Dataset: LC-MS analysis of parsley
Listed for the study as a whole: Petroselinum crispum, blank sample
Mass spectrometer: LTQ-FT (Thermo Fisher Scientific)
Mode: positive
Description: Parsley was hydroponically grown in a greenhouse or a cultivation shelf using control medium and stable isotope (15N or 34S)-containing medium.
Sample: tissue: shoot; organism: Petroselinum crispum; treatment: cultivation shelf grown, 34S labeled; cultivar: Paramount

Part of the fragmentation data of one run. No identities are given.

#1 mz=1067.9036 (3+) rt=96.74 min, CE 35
382.2309 168
432.9719 205
440.6949 207
529.2328 430
621.0527 176
689.4098 279
730.2098 150
742.5596 153
753.2642 122
779.4379 288
816.4565 563
817.6626 352
836.4900 200
843.7679 246
884.8412 270
885.9786 425
891.5618 129
913.4518 457
938.6239 787
941.1577 130
977.3301 238
979.9889 122
1006.1974 680
1007.6934 392
1031.0349 305
1032.5669 319
1049.5675 999
1085.4822 427

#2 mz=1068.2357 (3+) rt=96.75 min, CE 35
351.8785 317
367.3820 212
475.3177 372
531.0132 608
560.5226 244
568.0369 290
620.4587 322
688.2225 238
715.5915 257
721.4949 336
760.7064 361
816.5181 626
817.6426 748
818.6903 242
838.4564 383
849.7346 637
867.3192 287
877.4020 287
934.2096 999
937.3070 318
938.0708 458
992.4440 257
1023.5564 155
1036.7544 526
1049.4319 608
1050.9825 464
1256.5646 236
1431.0240 502

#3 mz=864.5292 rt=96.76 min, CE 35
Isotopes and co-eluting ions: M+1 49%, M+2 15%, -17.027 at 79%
485.5793 48
539.8708 62
561.8812 53
583.4379 48
591.4257 68
639.5444 45
679.3663 89
702.3494 55
750.6692 51
776.9640 53
802.6456 45
803.5778 96
804.5603 46
819.2215 47
831.5253 56
832.4398 47
845.6913 101
847.3665 999

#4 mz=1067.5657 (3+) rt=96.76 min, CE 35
479.2742 205
489.5353 170
504.7028 180
534.2715 589
538.4839 233
541.5796 134
566.0956 116
665.3166 222
732.7267 198
741.3494 234
751.3590 187
784.6799 109
787.6367 129
789.4401 280
815.5709 999
816.6085 811
817.4520 569
822.5209 121
832.4656 342
915.5469 123
933.5554 157
935.6147 325
951.5876 194
953.5887 142
1003.6621 225
1006.6627 526
1048.9165 666
1640.9371 128

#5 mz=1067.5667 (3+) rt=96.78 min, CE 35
469.5238 339
497.3512 386
498.5152 356
657.3579 345
736.4875 469
767.4429 593
773.9153 276
777.8786 234
781.1451 402
815.1864 550
816.6941 999
817.5641 450
867.4714 299
873.2581 386
879.3547 254
884.0247 247
905.6456 399
906.4015 283
967.9489 420
979.8839 234
981.3934 235
995.6544 427
1000.7335 533
1005.0643 544
1010.5773 402
1011.5435 630
1012.4434 318
1025.5460 335

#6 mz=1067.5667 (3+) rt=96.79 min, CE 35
363.3047 326
381.4310 538
477.2074 306
561.3794 545
566.9744 610
582.2867 411
640.5968 265
765.1831 279
784.0453 289
796.0614 264
804.5502 299
816.5852 625
817.7603 415
825.5438 546
892.1128 999
904.5739 510
909.5089 217
997.2639 867
1006.9167 489
1007.6526 570
1032.7134 600
1036.5708 238
1050.0259 796
1050.7927 925
1051.8702 525
1092.8680 776
1126.9836 684
1463.4337 382

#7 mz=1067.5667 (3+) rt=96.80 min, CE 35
365.4326 218
401.5738 171
509.1744 191
511.5470 64
566.8978 171
583.6171 81
648.0511 66
669.6855 82
702.6405 107
725.2058 99
737.5308 85
739.5689 140
755.2816 212
768.4525 71
792.8199 164
815.6215 999
816.4257 781
823.2036 70
835.4078 108
849.8662 79
863.9843 71
980.7729 96
997.7510 68
1005.8508 79
1009.6599 289
1010.3241 134
1035.6201 95
1049.0605 585

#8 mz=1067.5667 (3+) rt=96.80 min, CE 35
353.1249 155
451.3127 135
531.3414 198
577.8914 131
619.5181 238
622.4180 252
693.5028 239
790.0336 140
815.3528 297
816.8015 434
817.6212 744
820.1097 324
890.8873 196
933.9081 232
934.9097 340
957.9674 172
958.7719 264
967.7179 298
980.9486 345
1005.5947 142
1008.7426 324
1009.6990 324
1017.0645 135
1025.9713 165
1049.8008 999
1051.0297 431
1336.5624 161
1358.1538 297

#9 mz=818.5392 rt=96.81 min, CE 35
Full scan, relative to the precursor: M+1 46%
267.3354 320
322.3887 301
402.1703 335
507.4933 716
508.5152 638
539.6375 617
540.6324 574
549.6033 340
567.2936 363
568.0458 374
619.6397 299
634.5945 574
648.4846 297
664.0253 285
673.6608 656
694.7988 908
699.7087 463
712.2120 317
730.4433 604
731.4919 579
732.5989 999
755.6978 305
771.8314 420
782.4443 311
788.7927 299
790.3250 470
800.2960 899
801.6961 442

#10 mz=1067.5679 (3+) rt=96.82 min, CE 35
391.1594 221
580.3757 186
586.5715 239
654.9533 149
711.3986 225
739.2416 535
748.6615 230
765.7277 215
815.2910 225
817.0908 805
817.7257 999
818.6794 248
823.8973 270
912.0549 239
916.6985 164
925.6851 154
944.0767 160
953.7539 177
981.1648 301
986.2297 191
990.0453 212
993.7643 264
997.8625 173
1008.3385 147
1012.9961 179
1037.6387 177
1049.7688 906
1050.8860 465

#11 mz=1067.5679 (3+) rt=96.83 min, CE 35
812.6433 466
817.5612 595
818.4808 676
850.3156 345
868.3032 613
900.7496 559
934.4777 511
935.1573 395
945.7505 689
964.5217 340
988.4290 531
1007.5886 352
1008.3489 558
1010.4875 420
1017.0131 510
1024.6160 999
1026.0967 781
1048.3715 600
1069.5604 760
1093.1166 389
1093.7611 386
1202.5465 622
1221.8107 404
1257.5367 341
1433.9569 412
1438.7760 446
1532.5463 403
1850.1066 420

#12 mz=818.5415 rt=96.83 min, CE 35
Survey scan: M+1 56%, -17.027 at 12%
293.2947 413
311.3858 255
319.3073 236
347.3550 318
480.2506 339
493.3432 330
505.3415 293
523.5239 247
539.1807 387
551.6906 328
566.8731 300
568.4216 272
630.3346 298
656.4318 347
693.5364 240
694.5922 254
707.5745 424
708.4067 386
716.0814 315
719.5566 690
720.5440 312
731.5611 630
732.7543 551
741.3382 306
771.5846 652
772.5438 298
800.0176 999
800.7198 943

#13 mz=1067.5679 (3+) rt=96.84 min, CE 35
530.3208 84
536.1908 65
568.3733 109
583.4595 71
603.6232 71
619.6257 58
653.6526 47
757.5865 91
813.8571 146
816.3424 999
828.5427 67
871.7473 46
879.9790 75
894.4399 180
922.9028 58
931.9268 121
932.6377 145
982.5154 50
986.9092 195
1004.7446 86
1010.0018 90
1023.5868 63
1048.5532 63
1049.8428 194

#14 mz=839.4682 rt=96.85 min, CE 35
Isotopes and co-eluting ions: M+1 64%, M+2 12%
340.9753 61
455.4147 59
471.2892 237
472.4424 49
513.4570 47
525.4356 69
527.2999 999
551.5971 96
553.5681 53
565.7455 60
602.4262 50
625.3403 66
657.3414 50
658.4258 49
667.3832 51
672.3907 84
675.4404 565
695.5021 49
723.6897 91
738.1796 54
764.7950 120
765.5410 55
774.7200 48
779.0840 90
781.5451 105
785.3392 49
820.5966 245
821.7976 82

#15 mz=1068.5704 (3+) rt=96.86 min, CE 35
379.2921 276
449.2796 205
684.8915 170
817.5051 999
832.9342 324
833.5925 383
836.0405 360
905.5114 274
926.4248 179
948.2830 363
969.3090 318
980.0385 184
1009.9796 347
1017.7493 666
1023.9648 180
1049.6871 500
1051.0029 427
1093.1471 410
1208.4282 259
1222.2437 258
1257.2166 168
1335.3008 339
1365.8688 459
1376.7286 170
1378.5424 330
1386.3412 452
1532.8276 236
1591.7990 192

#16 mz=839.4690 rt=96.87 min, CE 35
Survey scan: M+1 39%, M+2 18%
297.2693 91
324.2238 135
457.4104 112
466.5419 122
471.2131 350
492.4289 83
523.4957 103
527.2308 999
557.3772 91
579.5790 96
583.2475 104
605.6281 137
615.7161 103
627.6898 91
656.6320 85
657.5731 145
667.6240 96
675.4752 659
678.6774 85
688.4851 87
706.1811 240
765.4880 82
777.8065 134
778.9021 143
780.9090 103
793.4766 139
820.5661 397
821.7062 505

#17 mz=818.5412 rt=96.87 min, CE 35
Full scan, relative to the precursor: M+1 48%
335.2643 150
349.3818 105
477.4291 148
491.1703 133
492.5626 245
494.2916 369
507.4666 152
565.4756 116
568.1452 260
585.4660 108
600.6455 150
652.5649 169
656.4250 117
693.5958 175
694.6068 135
702.5558 165
730.2877 223
731.5507 204
732.6747 999
736.1177 288
736.8748 203
737.5685 119
772.4745 154
774.5351 178
781.6183 120
782.6269 246
799.6866 312
800.7422 797

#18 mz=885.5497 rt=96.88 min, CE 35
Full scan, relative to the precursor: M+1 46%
339.3578 135
433.7565 136
475.5062 162
499.8433 159
557.3925 208
571.7887 202
635.4687 204
651.0256 213
656.1432 210
668.7104 142
675.7615 228
701.4708 165
721.4700 999
735.5797 145
746.8604 308
754.4770 150
769.8112 152
771.4075 128
773.8384 228
781.5728 158
785.6558 130
811.7314 177
827.2802 393
841.8420 137
849.5518 261
851.7433 192
866.5948 884
867.7590 341

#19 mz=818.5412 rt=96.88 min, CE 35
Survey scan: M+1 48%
322.3062 110
491.3304 120
501.2618 125
507.3531 321
508.2839 158
519.2723 117
527.4012 133
529.6362 290
535.2568 121
566.1666 191
571.3199 129
587.9030 172
609.4859 113
636.7387 156
663.5668 221
686.1772 111
689.3054 112
694.3564 185
699.7588 129
720.2102 200
729.2964 119
732.5994 131
733.4338 139
748.0455 291
759.6274 151
785.8716 142
800.4069 196
801.4355 999

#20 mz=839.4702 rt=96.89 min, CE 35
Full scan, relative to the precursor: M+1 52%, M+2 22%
471.3073 164
527.3096 999
529.2580 66
538.1253 60
539.1066 107
560.9946 49
613.7134 43
632.2411 44
637.3925 44
639.5904 44
651.4144 43
675.5071 556
698.8055 52
711.6474 75
721.7028 44
731.6483 47
751.4781 52
755.5740 58
764.8481 44
765.5762 68
777.7927 69
781.5728 121
785.0882 54
793.5530 97
795.5989 48
810.7208 58
820.7576 184
821.7129 243

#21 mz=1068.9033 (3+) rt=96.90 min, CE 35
499.2558 307
510.4617 312
761.1872 560
774.5349 352
876.7119 556
885.2417 436
934.7186 539
955.6407 813
985.1394 390
1010.3357 401
1018.8093 443
1024.7295 823
1035.4287 389
1050.7615 400
1051.3737 342
1129.2584 340
1134.0895 388
1201.4403 429
1202.6356 448
1222.3389 926
1275.0990 340
1333.7002 414
1335.0350 319
1340.0654 401
1406.7662 421
1422.0479 423
1455.7164 682
1464.7257 999

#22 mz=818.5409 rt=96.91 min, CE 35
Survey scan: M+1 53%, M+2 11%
465.4623 122
473.4225 249
491.6772 105
525.5325 127
533.4713 144
537.2443 116
543.4658 110
549.3578 211
583.6814 164
587.3660 135
597.6695 125
598.7531 124
647.7020 213
719.5131 207
721.6069 212
729.7452 151
732.0726 141
733.2083 285
745.8846 141
749.6245 151
757.6232 140
759.6041 419
761.5807 147
772.5021 244
783.6091 132
794.6163 240
800.4579 304
801.4745 999

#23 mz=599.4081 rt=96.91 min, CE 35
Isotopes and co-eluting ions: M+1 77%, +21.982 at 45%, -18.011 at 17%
195.2008 82
202.8270 68
207.1969 115
221.1563 332
223.2113 96
233.1613 74
247.1720 64
249.0815 67
263.3239 85
275.2757 67
311.3177 64
343.2446 63
377.4156 102
387.3364 75
391.3544 217
417.3355 64
419.4734 79
427.4242 67
431.4940 116
441.4786 98
507.5205 693
525.4619 124
541.2792 74
543.3240 77
553.4567 66
563.5912 147
580.9143 364
581.5687 999

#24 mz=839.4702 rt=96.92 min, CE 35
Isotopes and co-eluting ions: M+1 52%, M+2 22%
402.3126 81
419.4158 92
455.3187 46
471.2961 285
515.6685 48
527.3026 999
528.2205 263
553.2909 57
573.7360 55
581.1673 64
595.5771 66
654.2625 61
659.4861 102
675.3638 927
676.5099 387
714.0359 71
727.7990 48
742.2437 69
749.7391 59
763.8671 70
781.3247 176
782.1296 48
793.6865 74
803.9466 94
806.4089 75
811.6605 68
822.0504 200
822.8685 108

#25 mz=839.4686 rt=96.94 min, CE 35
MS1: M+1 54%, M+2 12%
461.3002 47
469.5654 61
471.2600 373
527.2845 999
528.2656 196
567.3694 42
642.7543 40
644.6492 40
648.6931 78
675.5391 439
676.6570 246
699.4700 40
706.5403 109
728.4783 69
740.5174 97
743.5482 46
751.6889 86
752.5778 83
779.8564 62
781.5350 96
782.6156 54
821.5952 229
822.4512 61

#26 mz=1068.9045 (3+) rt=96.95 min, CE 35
489.4319 999
625.9831 352
655.6682 373
672.0029 322
675.4622 579
685.3174 562
758.3719 414
836.0710 751
868.8290 430
869.9357 449
920.1692 414
934.6315 895
935.4161 476
939.4143 731
1001.1776 342
1002.0105 498
1018.4088 672
1019.1044 437
1023.9512 502
1093.6254 402
1201.7043 549
1221.4443 385
1248.6755 598
1258.3154 519
1335.2139 709
1336.4412 777
1455.0712 640
1464.0349 940

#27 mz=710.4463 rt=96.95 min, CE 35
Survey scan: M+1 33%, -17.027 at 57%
395.2694 123
409.2210 96
443.2059 82
450.3966 201
457.3950 152
469.5448 73
471.3805 72
507.4663 77
509.5638 101
514.4734 81
536.8217 74
590.4446 82
615.5768 84
624.3591 80
625.6968 93
639.2449 74
649.8737 179
650.6171 155
651.6559 344
652.4892 143
661.7244 76
663.9511 190
664.6190 145
674.6503 248
678.4979 97
682.7241 92
691.6501 999
692.6263 263

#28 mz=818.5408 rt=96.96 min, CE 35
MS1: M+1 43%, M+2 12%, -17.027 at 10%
297.3375 188
390.2933 238
476.4359 122
479.3016 141
480.2588 183
487.4066 131
493.2758 157
565.8229 137
568.6757 245
603.3488 115
605.3690 180
621.2469 164
657.4617 131
663.4266 277
669.6815 160
684.4301 111
715.7916 116
717.5129 107
721.6509 209
732.5230 110
733.8181 109
747.5737 115
772.8738 175
773.8696 298
775.5757 162
800.7068 216
801.5460 999
802.7745 149

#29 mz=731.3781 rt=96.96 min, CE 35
349.2970 196
375.6545 168
405.4549 135
453.2908 999
475.5454 206
481.4002 135
495.5977 156
505.4872 151
519.4512 215
535.4257 304
545.4892 138
557.4006 311
559.0793 290
562.0330 164
573.3865 245
589.6875 278
656.6024 177
670.9279 245
672.4941 149
674.6314 293
676.1844 146
685.3116 155
687.5622 215
694.6437 138
700.7081 250
701.4680 167
712.7552 959
713.6962 905

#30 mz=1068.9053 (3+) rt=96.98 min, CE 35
489.3170 264
631.5486 244
671.5688 297
676.3605 238
717.2855 345
825.9854 445
933.9703 310
935.0483 999
946.6416 307
1008.1765 278
1012.7611 271
1018.5624 378
1041.0406 376
1049.1216 517
1084.9404 250
1093.5762 498
1119.8514 372
1201.2512 235
1213.9646 504
1222.1738 235
1264.3630 239
1334.4757 422
1336.4374 314
1464.1051 391
1464.8280 605
1533.7572 240
1535.6984 301
1726.9967 269

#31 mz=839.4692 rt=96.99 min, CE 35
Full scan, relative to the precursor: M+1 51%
351.4249 112
471.3693 369
527.2693 999
528.3767 228
557.6016 129
575.6248 62
583.3204 111
587.9661 79
668.4672 96
675.5542 702
676.7238 142
683.2561 58
687.5855 73
700.4604 128
723.3651 99
725.8915 62
751.5671 78
763.7399 156
767.5875 62
780.0697 152
781.4371 174
794.5918 159
795.9963 111
804.1324 69
805.6243 60
821.8494 434
822.7231 269
823.4661 112

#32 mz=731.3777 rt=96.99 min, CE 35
262.9969 132
336.3370 154
407.1180 191
419.3627 223
437.4846 191
453.2581 999
490.4724 122
491.5337 180
492.4941 171
519.3502 282
529.7757 161
543.4978 332
545.4909 210
567.2989 159
575.6068 276
596.8603 254
631.3878 135
647.4144 141
672.7604 144
674.4788 150
675.6396 190
683.1313 186
684.8372 177
685.7061 312
702.0190 166
712.7137 959
713.5587 748
714.4205 212

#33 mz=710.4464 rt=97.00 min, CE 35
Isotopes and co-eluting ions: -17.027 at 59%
295.1712 174
303.1179 162
313.1215 277
346.9420 198
386.4125 320
404.2914 232
413.0852 235
435.3729 184
451.3555 248
463.3458 198
488.5798 239
538.2569 185
565.8610 232
571.7446 160
577.5914 304
579.4597 165
581.7813 145
587.5544 165
595.4007 173
607.5018 200
646.5576 191
650.3124 520
651.4786 291
664.3187 452
673.6264 256
677.9324 264
691.6963 867
692.6218 999

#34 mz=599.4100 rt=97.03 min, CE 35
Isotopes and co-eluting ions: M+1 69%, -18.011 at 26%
181.0587 58
207.2359 69
209.1662 58
221.1592 257
233.1853 95
237.0950 87
239.1556 56
247.1228 58
263.3201 60
299.2606 79
307.2970 77
319.2536 56
353.1776 56
365.3899 98
373.3141 57
391.4352 160
419.2979 81
427.2438 78
441.3963 69
507.4003 465
515.3364 89
525.3940 90
541.5190 73
543.4918 97
563.4384 222
571.6395 78
580.8295 216
581.5056 999

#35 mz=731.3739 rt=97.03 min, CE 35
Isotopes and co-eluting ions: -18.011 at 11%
311.3065 314
407.3629 238
452.8018 359
453.4149 942
491.4120 166
492.6615 295
503.4265 507
519.4981 228
521.1494 162
535.3987 277
539.5362 185
550.4553 201
559.5212 361
573.6624 197
577.5450 464
579.4327 341
615.5659 257
619.3423 272
656.6107 404
658.1000 390
672.4239 165
673.7404 193
686.8984 380
687.7293 229
694.8849 350
712.5986 999
713.7222 346
721.8362 183

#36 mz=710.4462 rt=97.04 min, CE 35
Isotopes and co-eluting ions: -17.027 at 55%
347.1930 146
363.3566 153
370.2516 241
395.4492 340
401.9154 125
431.3262 131
438.3982 156
495.3950 185
520.5792 172
527.4727 215
535.2784 301
539.5206 158
561.0684 312
565.5878 155
592.0117 169
606.5355 155
608.7327 309
609.5967 186
621.2464 139
632.6664 435
633.8735 150
636.6597 148
650.6093 318
664.5408 418
665.6881 145
674.6284 125
691.7196 999
692.6516 819

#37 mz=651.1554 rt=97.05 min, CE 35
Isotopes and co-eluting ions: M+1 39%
271.1035 999
433.1946 64
519.2258 633
565.2314 64
632.7081 47
633.5566 50

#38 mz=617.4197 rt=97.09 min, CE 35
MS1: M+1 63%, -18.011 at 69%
181.1401 54
194.0253 44
209.1547 112
221.1519 185
225.1782 63
233.1741 86
247.2416 43
251.2784 43
299.2410 61
307.2289 66
311.2145 83
337.2775 43
355.3792 44
377.4073 68
391.3563 43
413.4124 43
431.5129 247
473.4601 51
499.5352 87
515.5236 58
524.5311 73
541.5493 62
559.5637 202
575.5331 42
580.7640 76
581.5328 175
598.5647 442
599.5172 999

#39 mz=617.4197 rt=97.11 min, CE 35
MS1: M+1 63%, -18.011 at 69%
207.1234 51
221.1365 100
235.1370 60
263.2070 52
270.9762 62
287.1786 51
299.0952 78
311.3759 67
347.4246 44
377.3666 64
379.2180 44
391.4332 66
431.3848 194
432.4835 65
457.3007 43
499.5376 58
501.4330 53
515.4789 51
525.5915 77
526.5555 48
559.3245 185
560.8758 96
561.6271 403
581.4367 141
582.4733 89
599.5073 999
600.5358 420
601.5151 45

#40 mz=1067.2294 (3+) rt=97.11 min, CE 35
537.1725 554
544.3719 261
588.1453 291
646.0093 322
658.4493 379
663.5087 272
742.4744 290
744.2344 331
762.7444 448
789.6325 625
816.9271 638
817.6655 442
867.4067 152
884.7080 268
904.9941 171
930.8846 366
932.7759 272
936.7716 369
949.8363 968
978.2161 300
978.8448 151
1007.1311 870
1008.8356 517
1021.9316 152
1030.6804 194
1048.5735 589
1049.7551 999
1232.7485 162

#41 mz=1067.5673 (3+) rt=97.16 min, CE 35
321.2964 283
501.7290 390
520.6602 133
543.2230 258
643.3942 200
663.5903 123
682.5549 341
693.6740 161
737.8419 133
742.5471 350
745.4792 392
755.4637 273
765.4983 388
778.6754 159
782.6118 929
785.0977 362
789.7180 292
801.6053 124
867.6099 143
940.6211 239
962.6392 275
976.7935 455
1007.6560 298
1020.3358 250
1022.1665 774
1026.2280 999
1033.5500 628
1049.8088 398

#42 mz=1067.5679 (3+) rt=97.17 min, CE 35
416.1207 81
479.2639 146
489.5396 82
495.3099 83
545.9788 157
547.2730 87
581.9877 123
628.5826 233
649.3956 178
681.6112 78
724.8027 136
759.8310 112
762.7297 181
776.0510 92
803.4247 102
813.4167 193
827.5752 197
835.3140 291
896.3599 87
913.7465 175
928.4983 146
933.9319 382
936.2335 185
961.6605 117
1004.8350 136
1008.1427 112
1049.4080 999
1335.6357 175

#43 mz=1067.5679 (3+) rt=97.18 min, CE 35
427.3036 219
443.4327 277
647.6342 305
681.8651 199
740.4353 241
749.9628 201
754.3063 814
759.5531 384
805.7300 767
821.8416 341
885.7400 523
905.8973 223
918.0648 255
921.3474 288
927.7156 251
929.8444 542
947.7919 380
950.2618 222
979.8131 465
988.1365 465
997.8182 320
1011.2808 989
1021.9440 469
1022.7461 294
1023.6885 393
1031.2451 373
1038.0259 256
1049.3275 999

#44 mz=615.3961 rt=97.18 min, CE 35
207.2299 46
209.1846 48
221.2470 157
223.1770 60
233.0890 67
239.2231 57
287.1255 56
311.3134 66
328.9059 56
364.2531 49
365.3754 52
390.7888 45
431.4062 199
499.5309 58
515.5678 45
517.3546 51
523.5004 49
524.4891 50
525.6475 60
557.1788 101
559.5474 152
570.5263 56
573.3553 66
580.5558 52
581.5463 195
598.5524 627
599.5057 999
600.7375 65

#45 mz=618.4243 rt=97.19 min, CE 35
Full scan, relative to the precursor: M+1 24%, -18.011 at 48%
207.0760 46
221.2424 127
225.1273 56
233.2346 82
247.2977 57
261.2681 60
275.3032 49
287.3526 44
311.3005 54
362.2170 49
363.2418 50
365.2691 66
377.3008 65
389.3290 57
391.3910 68
431.4512 195
432.4338 46
499.5862 58
511.3995 44
525.5101 90
557.5145 48
559.4344 121
561.4158 679
575.3918 44
581.4518 179
582.4580 104
599.5266 999
600.5193 414

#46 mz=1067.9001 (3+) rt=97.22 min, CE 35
615.8896 135
643.5090 216
653.6092 157
713.6558 426
801.3730 80
849.7090 577
875.5333 215
883.2164 321
895.1967 107
923.9022 469
933.7675 216
934.8998 297
940.1771 842
943.4344 309
972.1406 958
983.9783 999
989.1490 175
991.6208 161
1000.1641 257
1007.4062 447
1011.9100 186
1023.8347 257
1031.8430 845
1039.9700 163
1048.7271 795

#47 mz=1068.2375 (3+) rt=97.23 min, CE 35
347.3793 137
507.5231 192
613.5817 182
625.5112 246
627.4687 176
739.3132 127
744.7200 185
747.0535 176
797.1863 280
807.4867 140
811.6864 133
851.6611 285
869.0013 219
870.7423 363
912.7181 180
941.6721 188
954.2343 321
973.6548 182
978.0300 372
988.8630 138
993.1445 242
1009.7917 260
1019.1962 150
1021.8809 330
1023.8479 180
1049.6348 999
1050.8156 178
1682.5564 314

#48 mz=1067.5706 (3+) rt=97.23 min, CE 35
421.4183 99
441.2163 140
545.5522 329
553.3018 363
615.3054 225
650.6857 352
719.1702 531
739.6165 125
770.7667 221
788.7151 194
811.6814 170
815.6620 586
816.7003 545
820.9561 103
865.1362 766
885.0309 473
893.6234 526
901.5431 229
909.0640 233
940.6926 287
968.9006 278
984.7554 214
1007.8508 459
1021.7100 999
1023.1726 599
1038.9121 392
1048.4480 720
1052.8962 320

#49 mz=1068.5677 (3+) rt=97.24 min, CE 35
369.5269 355
374.4669 514
388.2090 588
427.2492 688
453.2742 374
581.5392 397
582.7733 432
615.4001 450
643.6707 473
727.2965 264
764.5546 699
789.5906 283
811.6648 377
827.6019 275
887.0730 306
922.6345 505
956.6138 258
1010.0719 376
1018.3121 932
1022.4187 330
1025.3601 265
1032.6367 257
1037.9736 239
1049.6300 999
1050.6940 332
1201.5559 263
1202.4382 597
1336.1162 573

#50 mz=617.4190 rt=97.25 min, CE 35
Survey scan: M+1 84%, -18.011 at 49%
181.1459 59
209.1835 47
221.1456 106
225.0628 43
233.1710 68
235.1453 53
261.1154 43
273.0413 46
311.2811 47
317.3131 40
327.3060 48
363.2314 51
364.3350 46
378.9605 43
391.2947 97
401.4174 49
415.2960 42
431.3594 158
457.1901 40
499.5145 47
511.4549 44
525.5286 87
557.6052 49
559.4672 163
580.6646 74
581.5898 226
598.7225 482
599.5749 999

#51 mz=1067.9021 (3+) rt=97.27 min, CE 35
309.2344 294
375.2840 140
401.2058 266
517.5162 116
583.0931 442
671.6172 179
700.3070 528
751.5872 198
787.4258 110
794.2755 386
834.0854 540
855.6543 362
863.5487 174
883.6324 100
904.2753 332
923.9290 481
955.6006 308
963.8038 94
979.0057 356
980.1284 258
1000.3828 338
1010.0442 962
1028.6909 140
1031.4912 227
1044.5189 244
1049.8595 999
1526.0450 108
1731.1544 266
